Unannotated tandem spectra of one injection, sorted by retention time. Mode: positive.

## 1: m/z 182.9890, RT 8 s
  97.975: 100
  113.969: 66
  131.980: 37
  118.948: 28
  115.984: 19
  136.957: 18
  141.964: 13
  116.977: 10
  159.973: 9
  128.943: 6
  55.943: 6
  56.952: 5
  116.952: 4
  95.978: 4

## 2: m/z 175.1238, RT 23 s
  70.072: 100
  130.103: 25
  116.076: 15
  158.100: 7
  98.065: 6
  71.076: 5
  131.108: 3
  175.122: 3
  72.089: 2
  115.090: 2
  73.069: 2
  130.080: 2

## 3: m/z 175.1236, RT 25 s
  70.072: 100
  130.103: 29
  116.077: 17
  71.054: 6
  175.126: 5
  98.065: 4
  71.074: 4
  112.093: 4
  158.101: 3
  72.088: 3
  84.087: 2

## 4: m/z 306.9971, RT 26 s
  191.081: 100
  176.070: 59
  192.029: 13
  174.018: 9
  129.107: 7
  173.132: 7
  175.111: 6
  305.116: 6
  164.034: 5
  210.055: 5
  86.103: 4
  276.095: 3
  132.108: 3
  84.086: 3

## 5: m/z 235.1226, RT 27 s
  110.077: 100
  235.123: 56
  162.108: 14
  217.113: 10
  82.058: 9
  146.065: 8
  207.127: 8
  154.078: 6
  166.066: 5
  121.045: 5
  149.076: 4
  81.052: 4
  70.073: 4
  111.079: 4

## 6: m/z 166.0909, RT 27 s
  120.086: 100
  103.060: 72
  105.050: 13
  91.060: 7
  121.089: 7
  95.055: 7
  104.064: 6
  93.076: 5
  79.060: 4
  77.044: 3
  107.055: 3
  119.079: 2
  102.053: 1
  118.070: 1

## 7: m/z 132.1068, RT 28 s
  86.102: 100
  84.088: 34
  69.077: 16
  87.107: 12
  105.052: 6
  103.061: 5
  85.091: 5

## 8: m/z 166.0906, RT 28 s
  120.086: 100
  103.060: 72
  105.050: 13
  93.075: 7
  121.089: 7
  95.055: 6
  91.060: 6
  104.064: 5
  79.061: 4
  77.045: 4
  107.055: 2
  119.078: 2
  102.053: 2
  118.070: 1

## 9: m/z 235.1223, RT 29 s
  110.077: 100
  235.123: 61
  162.107: 14
  146.065: 13
  82.059: 10
  217.112: 9
  207.129: 7
  93.051: 7
  154.078: 6
  83.066: 6
  70.072: 6
  111.079: 3
  121.045: 3
  138.071: 3

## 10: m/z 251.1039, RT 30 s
  195.118: 100
  110.076: 52
  167.122: 27
  125.076: 23
  191.082: 12
  178.138: 11
  98.065: 10
  194.132: 8
  132.106: 5
  83.068: 4
  84.051: 4
  93.051: 4
  84.087: 4
  165.080: 4

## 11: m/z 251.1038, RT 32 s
  195.116: 100
  110.076: 46
  167.122: 31
  125.076: 26
  98.066: 13
  178.139: 13
  194.133: 8
  191.080: 8
  86.102: 8
  83.067: 7
  84.051: 6
  196.119: 5
  223.159: 4
  70.074: 4

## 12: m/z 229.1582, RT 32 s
  70.072: 100
  84.051: 60
  86.103: 33
  183.119: 15
  72.088: 15
  84.086: 12
  229.159: 11
  110.077: 11
  99.062: 11
  211.141: 10
  129.107: 10
  127.090: 8
  138.096: 8
  125.073: 7

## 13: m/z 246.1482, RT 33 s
  86.102: 100
  84.050: 84
  70.071: 38
  118.091: 30
  72.088: 30
  183.116: 26
  84.089: 25
  133.067: 22
  181.101: 18
  102.060: 15
  69.077: 13
  110.077: 13
  139.052: 12
  125.077: 11

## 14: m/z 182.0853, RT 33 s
  91.060: 100
  136.081: 60
  110.076: 54
  119.054: 50
  123.050: 47
  95.055: 36
  107.054: 20
  83.067: 13
  105.051: 9
  93.050: 8
  137.084: 7
  118.071: 7
  86.104: 5
  111.077: 4

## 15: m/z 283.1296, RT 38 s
  154.089: 100
  152.038: 47
  110.076: 42
  120.087: 25
  181.103: 25
  209.095: 20
  283.130: 20
  169.063: 18
  191.080: 16
  151.054: 12
  150.064: 12
  122.079: 10
  170.044: 10
  133.038: 9

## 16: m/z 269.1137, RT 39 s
  110.076: 100
  156.080: 20
  84.087: 18
  155.046: 12
  130.091: 11
  193.102: 11
  170.046: 10
  176.085: 10
  83.066: 10
  84.050: 9
  111.080: 8
  148.093: 7
  269.115: 7
  152.038: 7

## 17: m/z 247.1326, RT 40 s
  84.051: 100
  183.117: 49
  72.087: 36
  86.102: 34
  102.060: 27
  118.092: 18
  110.077: 12
  138.097: 9
  84.086: 9
  133.066: 6
  229.123: 6
  155.120: 5
  70.072: 5
  132.106: 4

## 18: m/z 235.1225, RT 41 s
  110.077: 100
  235.123: 60
  162.107: 14
  146.065: 11
  82.059: 9
  217.112: 8
  207.127: 8
  83.066: 6
  154.078: 6
  121.045: 5
  111.079: 5
  166.066: 4
  93.050: 4
  70.072: 4

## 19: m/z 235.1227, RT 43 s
  110.077: 100
  235.123: 46
  146.065: 15
  162.107: 11
  82.059: 9
  217.112: 8
  207.128: 7
  154.078: 6
  83.067: 6
  93.050: 6
  70.072: 5
  121.044: 4
  166.065: 4
  81.051: 4

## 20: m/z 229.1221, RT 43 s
  84.051: 100
  70.072: 81
  84.088: 30
  72.089: 25
  125.078: 20
  183.115: 18
  138.094: 12
  181.102: 12
  210.135: 12
  110.075: 11
  99.098: 10
  211.146: 9
  86.102: 9
  126.078: 9

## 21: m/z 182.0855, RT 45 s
  91.060: 100
  136.081: 75
  119.054: 56
  123.049: 56
  95.055: 46
  107.055: 18
  105.051: 12
  110.076: 9
  118.070: 8
  147.049: 8
  120.058: 5
  109.071: 5
  77.046: 4
  92.064: 4

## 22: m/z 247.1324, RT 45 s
  84.050: 100
  183.117: 47
  102.061: 22
  72.087: 21
  118.092: 21
  138.096: 12
  86.102: 11
  110.076: 10
  229.123: 5
  181.102: 5
  84.087: 5
  155.122: 4
  132.107: 4
  85.053: 3

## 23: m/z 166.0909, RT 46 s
  120.086: 100
  103.060: 74
  105.050: 12
  121.089: 8
  91.060: 7
  93.075: 6
  95.055: 6
  104.063: 5
  79.061: 5
  77.045: 5
  107.055: 3
  119.078: 2
  118.070: 2
  102.051: 2

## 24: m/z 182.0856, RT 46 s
  91.060: 100
  136.081: 70
  119.054: 58
  123.049: 57
  95.055: 45
  110.076: 25
  107.055: 19
  105.051: 13
  147.049: 9
  118.071: 9
  137.084: 7
  92.064: 6
  120.059: 6
  93.052: 5

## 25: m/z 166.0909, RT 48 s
  120.086: 100
  103.060: 73
  105.050: 12
  121.089: 7
  91.060: 7
  93.076: 6
  104.063: 5
  95.055: 5
  79.061: 4
  77.045: 4
  119.077: 2
  107.055: 2
  118.071: 2
  102.051: 1

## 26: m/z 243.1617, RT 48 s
  86.103: 100
  70.072: 81
  84.051: 65
  130.091: 61
  84.087: 59
  181.101: 55
  147.118: 48
  180.117: 45
  83.067: 36
  208.111: 32
  129.107: 25
  166.091: 13
  209.095: 12
  101.077: 11

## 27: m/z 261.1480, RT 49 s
  86.102: 100
  84.051: 19
  130.055: 17
  148.065: 17
  102.061: 9
  69.077: 6
  87.106: 4
  84.087: 3
  110.077: 3
  70.072: 2
  129.108: 2
  147.118: 1
  130.092: 1
  132.108: 1

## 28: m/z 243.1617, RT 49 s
  86.103: 100
  70.072: 72
  130.091: 52
  84.087: 51
  84.051: 51
  181.102: 44
  180.118: 38
  147.118: 38
  83.067: 31
  208.111: 23
  129.108: 20
  209.097: 11
  166.091: 10
  101.076: 9

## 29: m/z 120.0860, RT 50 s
  103.060: 100
  105.050: 74
  91.059: 48
  95.056: 35
  77.045: 24
  120.086: 23
  118.071: 9
  104.063: 6
  102.050: 5

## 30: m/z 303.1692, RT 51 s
  143.123: 100
  86.103: 93
  133.066: 44
  201.127: 29
  156.107: 14
  110.077: 12
  87.062: 8
  116.039: 8
  173.133: 7
  144.126: 6
  136.080: 5
  141.108: 5
  74.031: 4
  88.045: 4

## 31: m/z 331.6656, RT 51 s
  155.086: 100
  244.169: 84
  309.159: 44
  127.092: 40
  147.118: 40
  120.086: 38
  84.050: 38
  129.107: 37
  138.060: 34
  130.091: 29
  84.087: 27
  70.072: 22
  102.060: 22
  86.103: 17

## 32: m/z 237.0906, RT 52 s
  146.065: 100
  110.077: 42
  235.123: 21
  132.049: 18
  128.055: 17
  130.070: 14
  84.087: 9
  158.065: 7
  147.068: 7
  162.107: 6
  174.060: 6
  136.080: 6
  129.106: 5
  118.071: 5

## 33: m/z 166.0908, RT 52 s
  120.086: 100
  103.060: 75
  105.050: 12
  91.060: 9
  121.089: 8
  93.076: 6
  104.063: 5
  95.055: 5
  77.045: 4
  79.061: 4
  107.055: 2
  119.078: 2
  118.070: 2
  102.052: 2

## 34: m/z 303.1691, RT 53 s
  201.127: 100
  86.102: 80
  143.123: 57
  156.107: 44
  133.065: 21
  141.106: 13
  173.132: 11
  88.046: 10
  84.087: 9
  202.131: 7
  110.077: 6
  87.061: 5
  183.115: 5
  157.110: 5

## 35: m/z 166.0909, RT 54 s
  120.086: 100
  103.060: 75
  105.050: 12
  121.089: 7
  91.060: 7
  93.076: 7
  104.063: 6
  79.061: 4
  95.055: 4
  77.045: 4
  107.055: 3
  119.078: 3
  118.071: 2
  102.052: 1

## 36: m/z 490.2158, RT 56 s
  203.107: 100
  217.086: 47
  229.158: 27
  189.091: 23
  171.081: 17
  182.049: 16
  70.072: 11
  204.110: 11
  274.143: 10
  288.123: 7
  169.102: 6
  218.090: 5
  141.107: 5
  129.071: 5

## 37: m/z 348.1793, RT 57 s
  86.103: 100
  215.143: 51
  152.061: 48
  217.085: 46
  102.060: 41
  197.132: 35
  84.051: 33
  130.055: 32
  201.127: 24
  144.070: 24
  120.071: 24
  235.097: 24
  183.117: 20
  173.132: 18

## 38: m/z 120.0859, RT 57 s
  103.060: 100
  105.050: 65
  77.045: 41
  91.061: 37
  95.055: 23
  120.085: 22
  104.063: 10
  102.053: 9
  118.069: 8
  106.052: 7
  92.063: 4
  65.047: 4
  93.074: 3
  96.058: 3

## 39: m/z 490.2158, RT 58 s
  203.107: 100
  229.159: 60
  217.086: 52
  182.049: 35
  171.081: 22
  189.091: 20
  70.073: 15
  204.110: 12
  263.072: 8
  141.107: 8
  245.080: 8
  274.142: 8
  169.102: 7
  229.123: 7

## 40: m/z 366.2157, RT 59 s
  110.077: 100
  166.066: 59
  251.153: 33
  234.127: 29
  235.123: 26
  223.159: 22
  178.138: 20
  156.081: 16
  253.133: 13
  120.086: 8
  138.071: 7
  190.138: 7
  86.102: 6
  111.080: 6

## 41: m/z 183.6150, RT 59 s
  110.077: 100
  83.067: 19
  93.051: 19
  86.102: 10
  91.060: 8
  111.080: 6
  70.072: 4
  136.081: 4
  119.054: 4
  156.082: 4
  95.056: 3
  81.051: 3
  82.060: 2
  116.075: 2

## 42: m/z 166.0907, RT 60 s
  120.086: 100
  103.060: 77
  105.050: 11
  91.060: 8
  121.089: 8
  93.076: 6
  77.045: 5
  104.063: 5
  79.061: 5
  95.055: 4
  107.054: 2
  119.078: 2
  118.070: 2
  102.052: 2

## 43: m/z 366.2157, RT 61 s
  110.077: 100
  166.066: 72
  251.154: 39
  234.128: 39
  235.123: 31
  223.159: 27
  178.139: 23
  253.132: 15
  156.082: 14
  120.086: 9
  190.138: 9
  138.071: 8
  221.107: 7
  86.103: 7

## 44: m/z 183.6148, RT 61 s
  110.077: 100
  83.067: 18
  93.051: 17
  86.103: 8
  111.080: 4
  70.072: 4
  91.061: 3
  119.055: 3
  156.082: 3
  116.075: 3
  136.081: 2
  123.050: 2
  95.056: 2
  82.059: 2

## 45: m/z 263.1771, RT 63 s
  86.103: 100
  244.169: 73
  70.072: 60
  147.118: 53
  157.139: 48
  130.091: 34
  84.088: 23
  129.107: 21
  226.159: 11
  98.066: 9
  84.051: 8
  245.172: 8
  110.077: 7
  126.060: 6

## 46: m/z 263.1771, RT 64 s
  86.103: 100
  244.170: 71
  70.072: 54
  147.118: 49
  157.138: 44
  130.091: 38
  129.107: 22
  84.087: 21
  98.066: 12
  84.051: 12
  226.158: 10
  110.077: 9
  245.172: 8
  87.106: 5

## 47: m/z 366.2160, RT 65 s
  110.077: 100
  166.066: 65
  234.127: 33
  251.154: 33
  235.123: 28
  223.159: 23
  178.138: 22
  253.133: 12
  156.081: 11
  86.103: 8
  138.071: 8
  190.138: 7
  111.079: 5
  167.068: 4

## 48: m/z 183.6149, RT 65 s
  110.077: 100
  83.067: 19
  93.051: 17
  86.103: 7
  111.079: 4
  70.072: 4
  156.082: 3
  81.051: 2
  116.076: 2
  82.059: 2
  95.066: 1
  69.077: 1

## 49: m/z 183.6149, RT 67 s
  110.077: 100
  83.067: 20
  93.051: 17
  86.103: 7
  111.080: 5
  70.072: 4
  81.051: 3
  82.059: 3
  116.076: 2
  156.082: 2
  95.066: 1
  69.077: 1

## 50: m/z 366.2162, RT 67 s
  110.077: 100
  166.066: 68
  251.154: 36
  234.127: 36
  235.123: 29
  178.138: 24
  223.159: 23
  253.133: 14
  156.082: 13
  138.071: 9
  190.138: 8
  86.102: 8
  116.076: 5
  111.079: 5

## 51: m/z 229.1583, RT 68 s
  70.072: 100
  86.103: 12
  84.051: 12
  181.102: 11
  141.107: 10
  125.076: 7
  229.158: 6
  71.075: 4
  84.086: 3
  113.112: 3
  116.076: 3
  110.077: 3
  72.087: 2
  182.103: 2

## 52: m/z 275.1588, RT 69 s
  136.081: 100
  187.112: 55
  129.107: 50
  91.060: 35
  119.054: 35
  70.072: 22
  84.087: 19
  137.083: 8
  110.076: 7
  86.103: 7
  84.050: 5
  173.133: 5
  107.054: 5
  147.050: 4

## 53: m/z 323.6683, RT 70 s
  244.169: 100
  147.118: 51
  155.086: 46
  127.092: 32
  130.091: 30
  175.094: 30
  84.050: 28
  104.058: 26
  129.107: 25
  173.096: 23
  70.072: 21
  102.061: 21
  84.087: 19
  315.205: 16

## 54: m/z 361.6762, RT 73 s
  138.060: 100
  86.103: 75
  147.118: 72
  130.091: 59
  84.087: 54
  155.087: 47
  129.107: 45
  256.133: 36
  213.091: 34
  260.201: 29
  328.118: 27
  185.097: 25
  201.127: 23
  84.051: 22

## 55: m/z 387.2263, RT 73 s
  187.112: 100
  173.133: 54
  70.072: 15
  215.143: 9
  188.115: 8
  197.133: 8
  86.103: 8
  128.113: 7
  102.060: 6
  84.051: 6
  148.065: 6
  129.109: 6
  101.077: 5
  174.135: 4

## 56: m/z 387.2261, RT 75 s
  187.112: 100
  173.133: 48
  70.072: 15
  215.143: 12
  86.103: 11
  197.133: 9
  128.112: 9
  188.116: 8
  84.051: 7
  102.060: 7
  101.076: 6
  148.065: 6
  129.108: 6
  130.055: 4

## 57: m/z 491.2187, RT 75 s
  229.158: 100
  182.049: 62
  171.081: 27
  217.086: 25
  245.081: 23
  263.073: 14
  86.102: 14
  230.162: 12
  183.153: 11
  199.075: 11
  133.066: 10
  243.136: 9
  102.061: 8
  246.046: 8

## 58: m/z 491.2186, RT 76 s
  229.159: 100
  182.049: 65
  171.081: 27
  217.085: 22
  245.081: 20
  230.162: 13
  263.073: 13
  133.066: 12
  86.103: 12
  70.072: 9
  246.046: 9
  183.154: 9
  243.138: 9
  267.081: 9

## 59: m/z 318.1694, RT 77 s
  86.102: 100
  173.133: 64
  201.127: 55
  124.044: 23
  156.106: 22
  110.077: 18
  129.106: 17
  84.050: 16
  159.082: 15
  128.113: 12
  141.108: 11
  205.086: 11
  215.142: 11
  183.118: 10

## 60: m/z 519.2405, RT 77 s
  201.127: 100
  229.123: 34
  215.142: 26
  259.095: 25
  147.081: 18
  243.138: 17
  102.061: 15
  286.142: 15
  86.103: 14
  256.095: 13
  217.086: 12
  129.071: 11
  197.133: 11
  241.085: 11

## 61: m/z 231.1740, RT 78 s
  86.103: 100
  70.072: 67
  84.049: 16
  159.096: 10
  69.078: 7
  84.087: 7
  183.115: 7
  72.087: 6
  229.156: 5
  142.110: 4
  87.105: 4
  110.076: 4
  155.124: 4
  85.054: 3

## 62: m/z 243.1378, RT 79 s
  181.101: 100
  125.076: 33
  141.107: 18
  86.103: 14
  84.051: 14
  225.162: 13
  113.113: 9
  153.106: 9
  110.076: 8
  84.088: 8
  197.170: 8
  152.148: 8
  113.040: 5
  112.081: 4

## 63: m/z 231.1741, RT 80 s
  86.103: 100
  70.072: 52
  159.097: 14
  84.050: 11
  72.087: 9
  69.077: 8
  142.108: 5
  71.076: 5
  84.086: 5
  183.115: 4
  141.106: 4
  116.076: 4
  229.158: 3
  102.060: 3

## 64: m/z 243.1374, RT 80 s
  181.101: 100
  125.076: 29
  141.107: 28
  225.164: 23
  84.051: 12
  197.167: 11
  113.113: 11
  84.088: 9
  86.102: 9
  153.107: 8
  112.081: 8
  152.150: 6
  170.110: 6
  70.071: 5

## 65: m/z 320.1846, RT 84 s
  173.133: 100
  86.103: 41
  128.111: 11
  102.061: 9
  174.137: 8
  159.096: 8
  84.050: 8
  201.127: 6
  130.057: 6
  129.107: 5
  120.071: 4
  110.075: 4
  141.070: 4
  215.142: 4

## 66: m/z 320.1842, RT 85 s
  173.133: 100
  86.103: 45
  128.113: 14
  102.061: 8
  201.127: 8
  159.096: 8
  174.137: 8
  130.056: 6
  120.072: 6
  141.071: 6
  143.122: 6
  84.051: 5
  84.087: 4
  132.109: 4

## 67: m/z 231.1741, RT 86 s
  86.102: 100
  70.072: 48
  69.077: 11
  87.107: 7
  84.051: 7
  118.091: 5
  72.088: 4
  71.076: 3
  229.162: 2
  142.111: 2
  116.078: 2
  84.088: 1
  110.075: 1
  68.057: 1

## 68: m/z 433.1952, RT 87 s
  188.075: 100
  205.102: 25
  146.065: 22
  86.102: 18
  148.065: 10
  189.078: 10
  127.054: 10
  201.126: 9
  332.148: 8
  235.096: 7
  159.096: 6
  185.097: 6
  130.055: 6
  261.147: 6

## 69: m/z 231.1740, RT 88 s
  86.103: 100
  70.072: 55
  69.077: 12
  72.087: 7
  84.051: 6
  118.093: 3
  87.104: 3
  229.156: 2
  142.111: 2
  71.074: 2
  84.086: 2
  116.076: 1
  141.107: 1
  85.054: 1

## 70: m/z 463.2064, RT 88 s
  217.086: 100
  245.080: 86
  231.175: 75
  86.102: 65
  102.061: 31
  199.075: 23
  219.139: 18
  229.158: 17
  188.074: 13
  181.065: 13
  232.177: 12
  230.160: 12
  218.089: 12
  201.127: 11

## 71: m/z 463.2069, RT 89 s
  217.087: 100
  231.174: 76
  86.103: 74
  245.081: 69
  219.139: 29
  102.061: 26
  199.076: 19
  230.164: 16
  232.178: 16
  188.075: 16
  181.065: 15
  229.157: 14
  201.127: 13
  218.088: 13

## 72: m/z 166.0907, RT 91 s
  103.060: 100
  120.085: 98
  93.076: 10
  91.060: 10
  105.050: 10
  104.064: 9
  121.090: 8
  77.045: 7
  95.055: 7
  79.062: 5
  107.055: 4

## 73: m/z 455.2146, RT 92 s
  229.159: 100
  209.095: 71
  215.144: 65
  231.174: 38
  227.107: 37
  86.102: 23
  211.110: 22
  70.072: 17
  181.102: 14
  210.099: 9
  213.091: 9
  216.146: 9
  230.160: 9
  110.076: 8

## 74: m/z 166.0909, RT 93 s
  120.087: 100
  103.060: 83
  105.050: 17
  95.055: 12
  93.077: 8
  91.060: 7
  104.063: 6
  77.045: 6
  121.089: 6
  107.057: 4
  102.052: 4

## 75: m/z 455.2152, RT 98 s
  209.096: 100
  227.107: 57
  215.143: 49
  211.111: 31
  181.101: 25
  229.158: 18
  210.099: 13
  249.090: 12
  228.139: 12
  70.072: 9
  228.109: 8
  110.077: 6
  212.112: 5
  84.051: 5

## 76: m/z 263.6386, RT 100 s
  110.077: 100
  84.050: 34
  86.103: 27
  70.072: 24
  227.118: 20
  244.170: 15
  157.138: 10
  83.067: 9
  111.079: 8
  147.117: 8
  129.105: 7
  84.088: 7
  166.066: 6
  130.090: 6

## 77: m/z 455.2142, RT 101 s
  209.096: 100
  215.143: 49
  227.106: 48
  211.113: 34
  181.102: 29
  70.073: 12
  228.139: 10
  210.099: 10
  229.159: 10
  180.082: 7
  110.077: 7
  216.149: 6
  169.102: 6
  228.109: 6

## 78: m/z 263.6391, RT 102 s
  110.077: 100
  86.102: 26
  70.072: 20
  84.050: 16
  147.118: 14
  244.170: 13
  227.117: 13
  84.088: 9
  130.091: 8
  226.155: 7
  129.109: 7
  209.107: 7
  166.064: 7
  111.081: 6

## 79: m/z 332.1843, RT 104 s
  86.103: 100
  201.091: 89
  215.143: 31
  155.086: 26
  84.050: 26
  102.060: 18
  90.061: 17
  243.138: 11
  202.094: 10
  219.101: 5
  69.077: 5
  183.081: 5
  87.105: 4
  183.118: 4

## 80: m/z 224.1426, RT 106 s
  135.097: 100
  123.097: 68
  120.086: 29
  179.122: 25
  161.113: 21
  122.088: 15
  181.101: 13
  178.139: 12
  70.072: 10
  121.086: 10
  125.076: 9
  207.117: 8
  189.106: 7
  84.051: 7

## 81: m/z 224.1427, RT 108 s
  135.096: 100
  123.097: 87
  120.086: 34
  161.113: 30
  179.122: 24
  122.089: 14
  181.101: 12
  121.083: 10
  178.137: 9
  136.100: 8
  189.107: 6
  146.087: 6
  84.052: 5
  141.107: 5

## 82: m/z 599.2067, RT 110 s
  273.123: 100
  201.128: 74
  228.100: 45
  256.094: 33
  501.234: 22
  229.123: 21
  484.203: 17
  255.111: 15
  355.161: 15
  274.125: 14
  202.131: 10
  245.082: 10
  199.074: 10
  286.146: 9

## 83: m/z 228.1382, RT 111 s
  141.107: 100
  113.113: 60
  85.045: 20
  169.102: 13
  211.112: 13
  86.103: 9
  84.051: 8
  70.072: 8
  96.087: 7
  113.040: 7
  181.101: 6
  72.088: 5
  125.077: 4
  124.079: 4

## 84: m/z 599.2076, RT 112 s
  273.122: 100
  201.127: 63
  228.102: 24
  229.121: 22
  501.233: 20
  256.095: 19
  216.102: 14
  484.205: 13
  274.125: 11
  240.135: 11
  199.074: 10
  355.165: 10
  202.130: 9
  396.188: 8

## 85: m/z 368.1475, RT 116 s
  120.086: 100
  110.076: 22
  221.083: 17
  86.103: 14
  103.060: 10
  129.107: 9
  162.097: 8
  197.130: 8
  223.163: 8
  130.090: 8
  207.116: 8
  203.071: 7
  178.139: 7
  134.051: 6

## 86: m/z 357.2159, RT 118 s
  129.107: 100
  141.107: 29
  240.138: 26
  70.072: 26
  211.111: 26
  181.102: 23
  84.086: 18
  130.054: 15
  84.051: 15
  357.215: 14
  86.103: 14
  258.153: 11
  222.128: 10
  244.133: 10

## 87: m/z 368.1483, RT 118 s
  120.086: 100
  110.077: 18
  207.118: 17
  221.081: 16
  129.108: 13
  162.097: 12
  223.161: 10
  121.089: 10
  197.134: 9
  86.102: 8
  134.051: 8
  84.087: 8
  166.069: 7
  178.139: 6

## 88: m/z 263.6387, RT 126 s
  110.077: 100
  84.050: 23
  86.102: 18
  227.117: 16
  70.071: 13
  244.169: 11
  111.082: 8
  143.123: 8
  147.117: 7
  130.092: 5
  157.137: 5
  93.050: 5
  156.080: 4
  209.105: 4

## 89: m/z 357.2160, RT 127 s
  129.107: 100
  240.137: 25
  84.087: 22
  357.218: 10
  86.103: 9
  139.089: 9
  130.110: 8
  84.050: 7
  223.113: 6
  258.148: 6
  148.066: 6
  222.128: 5
  246.185: 5
  244.130: 5

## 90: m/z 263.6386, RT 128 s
  110.077: 100
  84.051: 29
  86.102: 23
  227.119: 15
  70.071: 11
  111.078: 8
  143.124: 8
  244.170: 8
  147.118: 7
  130.091: 7
  181.114: 7
  83.068: 6
  129.107: 5
  157.139: 5

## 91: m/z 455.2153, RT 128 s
  215.143: 100
  110.077: 18
  169.139: 17
  213.091: 12
  70.072: 12
  102.061: 11
  216.147: 11
  129.106: 8
  84.049: 7
  230.117: 7
  253.133: 7
  235.120: 7
  167.086: 7
  195.081: 6

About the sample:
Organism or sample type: Staphylococcus aureus
MS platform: maXis
Preparation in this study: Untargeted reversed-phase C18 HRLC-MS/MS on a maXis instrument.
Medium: RPMI
Method: RP-C18 untargeted LC-MS/MS, maXis
Study: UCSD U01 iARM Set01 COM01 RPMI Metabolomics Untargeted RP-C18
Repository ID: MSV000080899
